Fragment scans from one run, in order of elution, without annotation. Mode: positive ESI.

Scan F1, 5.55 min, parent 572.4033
idx	mz	Int. [%]
1	84.0812	19
2	85.0640	7
3	129.1016	100
4	171.1149	10
5	186.1226	23
6	198.1227	9
7	199.1082	11
8	216.0986	8
9	216.1286	12
10	217.1103	7
11	305.1852	11
12	306.1938	8
13	455.3665	8
14	465.3480	20
15	483.3556	18
16	484.3684	8
17	513.3367	8
18	572.4071	18

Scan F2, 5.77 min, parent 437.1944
idx	mz	Int. [%]
1	84.0477	14
2	117.0545	16
3	123.0613	13
4	165.0898	12
5	183.9898	12
6	187.0657	11
7	225.1244	12
8	227.9429	15
9	231.1657	16
10	292.9554	11
11	303.1240	16
12	321.9772	13
13	348.1466	12
14	367.8010	14
15	390.2184	12
16	403.0255	13
17	407.2991	12
18	437.1948	100

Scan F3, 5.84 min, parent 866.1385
idx	mz	Int. [%]
1	143.1207	18
2	174.0929	21
3	183.0929	18
4	188.0322	19
5	202.0846	40
6	259.1060	29
7	356.1854	29
8	372.1851	21
9	437.1934	59
10	438.2035	20
11	453.1671	100
12	454.1708	29
13	455.1607	26
14	455.2184	23
15	469.2797	18
16	560.3292	25
17	597.2971	19
18	603.5342	18

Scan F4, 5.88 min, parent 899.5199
idx	mz	Int. [%]
1	86.0993	11
2	120.0761	12
3	153.0398	15
4	186.0854	14
5	213.0844	13
6	229.1540	100
7	244.1710	12
8	311.1786	11
9	354.1401	14
10	357.1881	12
11	428.2532	14
12	437.1861	18
13	483.2971	11
14	484.2962	12
15	785.5345	13
16	786.4373	16
17	800.4810	15
18	868.5358	12

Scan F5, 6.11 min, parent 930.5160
idx	mz	Int. [%]
1	102.0532	11
2	187.0572	11
3	208.0219	9
4	212.1003	17
5	337.2826	9
6	341.3106	9
7	358.1732	100
8	359.1748	28
9	437.1813	17
10	473.2568	16
11	513.3541	9
12	516.3132	19
13	516.3943	10
14	517.3239	9
15	539.2792	9
16	674.3167	9
17	692.9656	9
18	915.1556	9

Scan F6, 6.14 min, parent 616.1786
idx	mz	Int. [%]
1	79.0577	12
2	224.1708	13
3	230.1480	14
4	259.1586	13
5	266.9352	13
6	283.0150	33
7	293.1900	12
8	332.0713	14
9	336.9834	16
10	337.2749	12
11	338.2782	13
12	344.1408	14
13	468.1690	14
14	557.1631	20
15	558.1697	23
16	613.9661	12
17	614.1821	19
18	616.1755	100

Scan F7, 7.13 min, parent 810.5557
idx	mz	Int. [%]
1	119.0890	12
2	133.0844	17
3	133.1042	14
4	167.9781	13
5	177.1300	11
6	184.0723	100
7	207.9959	18
8	211.1338	12
9	220.0612	11
10	234.8278	12
11	247.2056	12
12	265.2583	11
13	291.2310	22
14	374.1677	11
15	387.2349	11
16	473.2557	14
17	519.3661	12
18	626.5319	13

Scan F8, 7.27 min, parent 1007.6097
idx	mz	Int. [%]
1	63.9160	5
2	184.0762	9
3	341.3026	14
4	377.1887	5
5	421.2672	5
6	461.2795	6
7	464.3124	9
8	465.3135	5
9	482.3249	46
10	483.3376	22
11	504.3092	16
12	522.3479	11
13	524.3726	11
14	525.3691	7
15	526.2896	100
16	527.2930	16
17	528.2982	6
18	1007.6028	5

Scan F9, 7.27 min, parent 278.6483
idx	mz	Int. [%]
1	83.0482	11
2	111.0426	9
3	115.0584	11
4	121.0293	16
5	132.0813	7
6	136.9336	13
7	149.0218	100
8	150.0235	14
9	154.9415	8
10	172.9510	10
11	179.0827	8
12	179.9723	8
13	191.0815	10
14	193.0921	8
15	205.0933	15
16	210.9682	8
17	228.9752	15
18	235.1082	9

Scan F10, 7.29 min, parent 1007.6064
idx	mz	Int. [%]
1	104.1083	7
2	236.1610	8
3	270.9809	7
4	339.2240	8
5	341.3035	13
6	465.2306	7
7	482.3272	18
8	483.3285	7
9	487.2771	7
10	522.3463	7
11	524.3726	100
12	525.1997	8
13	525.3758	27
14	525.4316	7
15	526.2912	59
16	527.2919	27
17	546.3553	12
18	547.3572	7

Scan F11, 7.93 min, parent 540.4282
idx	mz	Int. [%]
1	85.8799	6
2	88.0823	7
3	115.0731	6
4	123.0763	6
5	155.1067	12
6	169.0838	20
7	170.0921	8
8	197.0784	14
9	214.2408	6
10	242.1126	9
11	270.0884	7
12	270.2787	100
13	271.2805	31
14	272.2812	8
15	273.1475	6
16	297.1653	19
17	390.3712	6
18	540.4282	48

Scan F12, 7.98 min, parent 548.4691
idx	mz	Int. [%]
1	102.0899	6
2	219.1728	73
3	220.1772	13
4	270.2784	100
5	271.2809	20
6	272.2823	7
7	288.2871	15
8	305.2105	5
9	548.4691	61

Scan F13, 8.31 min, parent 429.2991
idx	mz	Int. [%]
1	92.0552	10
2	95.0837	6
3	167.0238	9
4	198.1835	8
5	199.1193	13
6	203.1027	10
7	238.1205	10
8	243.2059	7
9	281.1408	10
10	311.2980	12
11	322.2161	8
12	348.3691	6
13	367.0235	6
14	408.4150	9
15	424.9135	5
16	427.2797	14
17	427.3264	13
18	429.2991	100

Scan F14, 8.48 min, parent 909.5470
idx	mz	Int. [%]
1	553.2564	100
2	554.2599	41
3	555.2612	14

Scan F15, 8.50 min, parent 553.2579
idx	mz	Int. [%]
1	101.0575	8
2	119.0821	13
3	134.0654	8
4	173.0817	8
5	209.1502	8
6	223.1450	8
7	237.1397	8
8	245.0289	9
9	264.1396	8
10	303.1789	10
11	340.2353	8
12	353.2463	10
13	419.1778	11
14	420.1828	8
15	497.3026	9
16	508.2276	9
17	551.6241	9
18	553.2563	100

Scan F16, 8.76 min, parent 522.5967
idx	mz	Int. [%]
1	93.0707	6
2	95.0836	8
3	125.0006	7
4	140.0692	7
5	184.0732	7
6	223.1331	7
7	225.1063	7
8	244.0777	8
9	270.3160	6
10	288.6836	7
11	291.2224	7
12	295.0139	8
13	339.1106	6
14	339.2943	8
15	353.2128	8
16	360.0528	7
17	519.9330	6
18	522.5973	100

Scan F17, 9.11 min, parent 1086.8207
idx	mz	Int. [%]
1	105.1100	10
2	184.0707	24
3	440.3102	9
4	669.4585	23
5	706.5256	11
6	707.5533	9
7	713.7474	9
8	718.5885	10
9	728.5172	100
10	729.5298	49
11	729.6596	13
12	730.5231	20
13	733.5681	10
14	746.5960	13
15	754.5275	30
16	755.5529	13
17	809.7136	11
18	820.6279	9

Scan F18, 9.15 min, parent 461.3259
idx	mz	Int. [%]
1	107.0841	10
2	119.0893	11
3	120.0806	10
4	122.0997	10
5	129.0537	8
6	135.1192	10
7	141.1632	9
8	176.9797	8
9	209.0874	12
10	230.1394	8
11	312.9913	9
12	321.1504	8
13	340.2727	10
14	391.3938	10
15	403.2335	8
16	410.0483	8
17	459.1422	11
18	461.3214	100

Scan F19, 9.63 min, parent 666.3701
idx	mz	Int. [%]
1	184.0759	18
2	189.1653	15
3	223.0536	11
4	247.1062	11
5	279.1128	29
6	297.1263	15
7	335.1799	12
8	433.1596	27
9	434.1612	11
10	453.1282	22
11	454.1226	11
12	509.1868	58
13	510.1888	32
14	565.2506	28
15	621.3118	100
16	622.3160	88
17	623.3134	21
18	666.3713	11

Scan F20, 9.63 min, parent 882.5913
idx	mz	Int. [%]
1	117.0889	10
2	184.0726	16
3	258.1274	9
4	258.2828	9
5	260.1713	9
6	265.1353	9
7	435.2285	9
8	549.5121	10
9	604.5332	9
10	605.5369	10
11	605.5729	9
12	623.5204	9
13	696.4764	9
14	743.5776	12
15	754.5289	13
16	794.6130	10
17	812.5009	9
18	882.5973	100

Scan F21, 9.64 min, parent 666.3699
idx	mz	Int. [%]
1	184.0716	17
2	215.1404	17
3	215.1729	10
4	223.0513	19
5	243.1668	9
6	271.2036	25
7	279.1134	21
8	335.1731	31
9	335.2266	14
10	433.1556	18
11	509.1877	82
12	510.1911	19
13	511.1911	10
14	565.2505	23
15	621.3104	100
16	622.3182	37
17	623.3173	10
18	645.2992	12

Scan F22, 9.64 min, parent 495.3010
idx	mz	Int. [%]
1	124.0843	4
2	203.1025	3
3	235.7580	3
4	250.0677	3
5	254.2820	3
6	255.2309	3
7	270.2844	3
8	290.1682	3
9	306.1561	3
10	316.2841	3
11	360.1810	3
12	360.3206	3
13	361.1891	3
14	367.1069	3
15	395.0985	3
16	409.1019	4
17	419.3420	3
18	495.2996	100

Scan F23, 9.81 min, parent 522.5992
idx	mz	Int. [%]
1	52.8966	2
2	59.8987	2
3	128.1069	2
4	153.0768	2
5	185.1294	2
6	195.1005	3
7	206.8711	2
8	226.2592	2
9	233.1587	2
10	238.7498	2
11	270.3139	12
12	271.3151	2
13	285.1750	2
14	326.2827	2
15	327.1990	3
16	494.0899	2
17	520.4050	2
18	522.5992	100

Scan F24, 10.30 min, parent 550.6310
idx	mz	Int. [%]
1	142.9391	11
2	182.0831	14
3	216.9207	10
4	282.2755	15
5	282.3119	13
6	283.2885	13
7	294.0353	13
8	296.2826	18
9	296.3349	11
10	298.3427	11
11	300.3341	11
12	313.2802	11
13	355.2077	18
14	371.1027	14
15	422.3648	16
16	491.1651	14
17	547.4963	11
18	550.6312	100

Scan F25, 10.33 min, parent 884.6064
idx	mz	Int. [%]
1	102.0914	8
2	146.9848	7
3	148.0979	7
4	149.1206	7
5	158.1153	7
6	230.1601	7
7	242.9238	8
8	305.9814	14
9	306.9812	7
10	407.1945	7
11	603.5680	7
12	701.5167	8
13	742.5742	7
14	744.4659	7
15	820.5508	6
16	880.4718	7
17	881.4776	10
18	884.6069	100

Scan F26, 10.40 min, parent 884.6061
idx	mz	Int. [%]
1	104.1038	13
2	146.9849	14
3	164.9928	13
4	184.0731	14
5	216.9205	11
6	305.9800	12
7	306.9850	14
8	523.1252	13
9	546.5429	13
10	589.5368	11
11	669.4328	12
12	687.4776	11
13	781.5565	14
14	794.6207	13
15	826.8999	13
16	880.4734	16
17	881.5598	20
18	884.6078	100

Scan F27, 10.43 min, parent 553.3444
idx	mz	Int. [%]
1	160.9479	13
2	168.1101	14
3	197.0771	12
4	233.0195	12
5	254.2415	12
6	260.7490	12
7	270.1544	14
8	309.2798	12
9	309.3375	14
10	339.7871	13
11	363.1422	13
12	386.1573	15
13	389.4654	16
14	443.2699	12
15	497.2847	63
16	498.2852	33
17	550.6295	100
18	551.6320	30

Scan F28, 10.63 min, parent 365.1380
idx	mz	Int. [%]
1	83.0882	52
2	93.0745	94
3	135.1212	73
4	138.9093	100
5	140.0668	73
6	148.0834	59
7	149.0211	72
8	167.1779	53
9	184.8864	94
10	187.1036	92
11	213.1133	83
12	282.3118	52
13	343.7242	70

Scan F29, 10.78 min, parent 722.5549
idx	mz	Int. [%]
1	101.1037	14
2	104.0105	11
3	111.1204	11
4	124.9985	13
5	177.1092	11
6	184.0721	41
7	185.0764	19
8	186.1262	11
9	194.1326	12
10	205.2019	14
11	226.9578	12
12	397.3388	12
13	417.2325	11
14	525.1915	12
15	533.4927	12
16	578.5247	12
17	679.4595	14
18	722.5578	100

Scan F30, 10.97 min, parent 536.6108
idx	mz	Int. [%]
1	94.9791	10
2	158.0205	9
3	228.9616	11
4	237.1523	9
5	254.2634	12
6	281.2979	9
7	282.2784	100
8	282.3080	17
9	283.2827	26
10	284.2872	19
11	286.3110	9
12	296.2687	10
13	299.3029	32
14	300.3128	11
15	520.5806	15
16	533.5479	13
17	534.2874	13
18	536.6060	32

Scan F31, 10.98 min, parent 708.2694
idx	mz	Int. [%]
1	103.0136	5
2	184.0733	58
3	185.0770	8
4	278.1892	5
5	317.0374	7
6	651.2037	9
7	667.2414	100
8	668.2461	34
9	668.3222	7
10	669.2382	44
11	669.3130	8
12	670.2509	13
13	670.3264	5
14	671.3176	5
15	685.2496	12
16	686.2488	6
17	687.2524	10
18	708.2635	17

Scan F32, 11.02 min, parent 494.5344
idx	mz	Int. [%]
1	137.0141	13
2	162.0523	13
3	163.0055	14
4	172.9859	16
5	177.0649	15
6	188.0711	14
7	188.9937	16
8	227.1133	13
9	237.2940	14
10	244.2622	14
11	253.0423	15
12	254.2881	13
13	270.2773	15
14	354.3701	14
15	363.1735	22
16	446.2435	16
17	462.9896	13
18	494.5350	100

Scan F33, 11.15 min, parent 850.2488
idx	mz	Int. [%]
1	223.0638	36
2	225.0432	23
3	281.0485	26
4	297.0862	26
5	299.0624	47
6	341.0148	25
7	355.0690	100
8	356.0724	53
9	357.0615	26
10	359.0298	73
11	360.0299	24
12	371.0999	60
13	372.1009	34
14	373.0905	43
15	429.0881	45
16	430.0858	32
17	780.5490	44
18	781.5485	28

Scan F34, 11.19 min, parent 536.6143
idx	mz	Int. [%]
1	104.0085	11
2	147.0187	10
3	151.0056	10
4	190.0138	9
5	216.9229	10
6	233.0344	10
7	240.8926	9
8	281.2933	24
9	282.2801	100
10	283.2826	31
11	284.2953	15
12	285.2994	9
13	299.3034	31
14	354.7917	9
15	393.2914	11
16	479.0194	12
17	533.4815	16
18	536.6139	36

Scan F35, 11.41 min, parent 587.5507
idx	mz	Int. [%]
1	82.9433	9
2	90.9789	10
3	104.0084	11
4	148.0206	8
5	158.9631	9
6	162.9917	9
7	226.9501	21
8	244.1088	10
9	280.0351	8
10	295.8956	8
11	298.0161	11
12	333.8706	8
13	377.3242	9
14	518.2081	8
15	548.5426	8
16	548.5845	8
17	585.5310	17
18	587.5445	100

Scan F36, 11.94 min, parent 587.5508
idx	mz	Int. [%]
1	147.1175	11
2	158.0179	11
3	158.9865	12
4	176.0737	10
5	184.0734	10
6	210.0542	10
7	211.0638	12
8	222.1901	13
9	225.1245	13
10	226.1367	11
11	271.1646	9
12	286.8359	10
13	332.3107	12
14	333.1012	10
15	339.9901	11
16	342.2703	13
17	585.5343	18
18	587.5491	100

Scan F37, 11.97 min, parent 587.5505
idx	mz	Int. [%]
1	151.1205	8
2	170.1238	8
3	184.8916	9
4	196.0012	7
5	199.1700	7
6	217.1286	8
7	226.9442	8
8	254.0702	8
9	269.1814	7
10	309.2708	9
11	362.9866	8
12	393.1418	8
13	461.0951	7
14	475.6970	8
15	501.5909	8
16	519.3403	9
17	582.5399	10
18	587.5519	100

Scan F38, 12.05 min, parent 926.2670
idx	mz	Int. [%]
1	297.0794	28
2	299.0611	28
3	300.0680	48
4	301.0581	26
5	355.0689	97
6	356.0688	59
7	359.0276	34
8	371.1014	88
9	372.0996	100
10	374.1016	28
11	429.0919	64
12	430.0832	36
13	431.0934	29
14	445.1237	30
15	446.1252	29
16	448.1100	29
17	663.4944	36
18	922.0165	50

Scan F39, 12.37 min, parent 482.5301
idx	mz	Int. [%]
1	83.0845	9
2	96.0845	10
3	104.0088	14
4	162.9967	10
5	190.0226	9
6	190.0436	11
7	226.2519	9
8	240.2649	9
9	254.2808	22
10	255.2879	23
11	258.2733	16
12	282.3166	20
13	302.1449	10
14	306.1284	9
15	338.3861	9
16	464.5219	19
17	465.5195	15
18	482.5321	100

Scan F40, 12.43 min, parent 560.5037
idx	mz	Int. [%]
1	89.0589	14
2	132.0060	15
3	135.0750	12
4	150.9297	13
5	158.9612	11
6	162.0514	13
7	175.0357	11
8	219.9169	14
9	224.0546	12
10	226.9465	12
11	282.2716	14
12	321.9162	12
13	458.3620	12
14	505.1669	14
15	514.4356	12
16	547.8488	11
17	558.5635	44
18	560.5058	100

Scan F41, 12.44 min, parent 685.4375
idx	mz	Int. [%]
1	97.0984	9
2	98.9227	10
3	125.1339	9
4	216.9280	11
5	273.1878	12
6	288.9437	8
7	335.3504	8
8	369.3730	7
9	373.0307	8
10	387.9671	7
11	412.8338	8
12	440.2437	8
13	551.3348	9
14	560.5090	18
15	609.3957	7
16	619.5171	7
17	620.5347	7
18	685.4360	100

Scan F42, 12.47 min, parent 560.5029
idx	mz	Int. [%]
1	90.9768	15
2	134.0165	11
3	135.1188	14
4	147.0617	15
5	161.0356	11
6	181.0647	14
7	191.0698	10
8	200.9521	10
9	216.9200	10
10	218.9126	11
11	226.9542	15
12	227.1778	10
13	230.9869	14
14	252.2729	11
15	262.2429	15
16	337.2203	10
17	558.5619	27
18	560.5061	100

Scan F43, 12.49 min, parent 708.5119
idx	mz	Int. [%]
1	163.0575	4
2	184.0719	6
3	216.9230	6
4	221.0355	5
5	386.6602	4
6	439.2063	13
7	495.2657	48
8	496.2706	29
9	497.2739	5
10	551.3303	55
11	552.3326	38
12	607.3918	100
13	608.3970	34
14	609.3917	8
15	639.4984	9
16	663.4537	61
17	664.4574	36
18	665.4720	8

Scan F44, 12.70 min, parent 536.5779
idx	mz	Int. [%]
1	81.0677	3
2	132.8802	3
3	158.9691	3
4	161.0840	3
5	184.8917	3
6	190.0139	4
7	225.0322	3
8	257.2871	4
9	258.1584	3
10	264.2768	7
11	265.1231	3
12	270.3090	3
13	282.2812	11
14	284.2928	15
15	284.3535	3
16	457.2826	3
17	520.5236	4
18	536.5807	100

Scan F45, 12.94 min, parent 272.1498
idx	mz	Int. [%]
1	107.0733	17
2	122.0689	15
3	132.0016	17
4	145.0800	19
5	148.0860	100
6	149.0747	18
7	150.0667	13
8	161.0941	8
9	162.0998	11
10	168.1022	18
11	172.0824	17
12	185.7739	14
13	188.1196	7
14	194.0717	14
15	212.0557	19
16	229.1362	16
17	230.1398	29
18	243.1287	11

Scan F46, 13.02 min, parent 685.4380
idx	mz	Int. [%]
1	81.0696	10
2	148.0089	11
3	175.1309	11
4	184.0765	11
5	215.1714	10
6	216.9209	29
7	226.9531	16
8	274.8802	10
9	293.0820	10
10	317.8745	10
11	354.8935	11
12	408.4120	12
13	415.2500	10
14	426.8591	10
15	438.2869	14
16	537.2424	10
17	551.2012	10
18	685.4410	100

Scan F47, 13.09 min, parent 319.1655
idx	mz	Int. [%]
1	97.0634	14
2	107.0634	16
3	161.0840	16
4	184.9458	11
5	198.0970	12
6	209.0903	11
7	212.0327	11
8	213.1126	61
9	233.1864	12
10	236.1071	10
11	237.1164	11
12	238.1134	10
13	245.0956	10
14	261.1278	18
15	262.1311	10
16	278.1390	29
17	303.1397	12
18	319.1678	100

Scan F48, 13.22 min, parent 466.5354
idx	mz	Int. [%]
1	106.0620	10
2	184.0760	7
3	231.2563	11
4	242.2887	7
5	270.3173	8
6	297.1597	11
7	299.3115	8
8	319.1688	7
9	325.2099	8
10	350.3980	7
11	354.0954	9
12	367.1797	10
13	386.1410	9
14	389.2019	9
15	390.1947	8
16	423.1983	10
17	440.1357	7
18	466.5361	100

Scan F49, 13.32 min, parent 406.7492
idx	mz	Int. [%]
1	95.0817	23
2	180.9604	23
3	184.0742	42
4	187.0056	30
5	213.9555	36
6	224.9808	23
7	236.0968	26
8	243.0660	33
9	327.1664	27
10	331.1349	26
11	333.1509	31
12	335.1639	100
13	335.2092	35
14	336.1712	45
15	339.2046	25
16	351.1576	46
17	352.1759	40
18	358.2028	25

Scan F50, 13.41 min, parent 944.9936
idx	mz	Int. [%]
1	125.0306	47
2	157.1046	47
3	187.0847	52
4	223.1066	44
5	292.0883	45
6	293.1970	47
7	333.1591	49
8	360.1776	49
9	366.1495	71
10	369.6904	53
11	392.9325	44
12	536.7528	50
13	657.4355	49
14	788.6020	50
15	804.5978	44
16	829.8688	53
17	923.0088	46
18	944.9844	100

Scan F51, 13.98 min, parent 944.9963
idx	mz	Int. [%]
1	231.0878	49
2	274.1459	73
3	331.1927	58
4	446.7848	47
5	534.1050	76
6	573.6223	57
7	651.8276	55
8	671.7510	47
9	688.5900	47
10	692.7643	41
11	693.5807	44
12	714.9141	100
13	751.4984	55
14	762.0912	56
15	820.6601	47
16	831.6133	48
17	836.7174	45
18	893.6260	80

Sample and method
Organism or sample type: Homo sapiens
MS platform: maXis
Preparation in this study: Sputum thawed, extracted with ethyl acetate/methanol or ethanol, diluted in methanol with ampicillin standard; UPLC Kinetex C18 column, 0.1% formic acid water/acetonitrile gradient, Bruker maXis impact qTOF.
Study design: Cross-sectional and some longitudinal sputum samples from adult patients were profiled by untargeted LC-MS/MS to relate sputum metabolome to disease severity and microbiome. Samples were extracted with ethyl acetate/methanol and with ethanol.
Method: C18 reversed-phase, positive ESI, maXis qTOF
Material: sputum
Data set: Cross Sectional CF Sputum Samples
Accession: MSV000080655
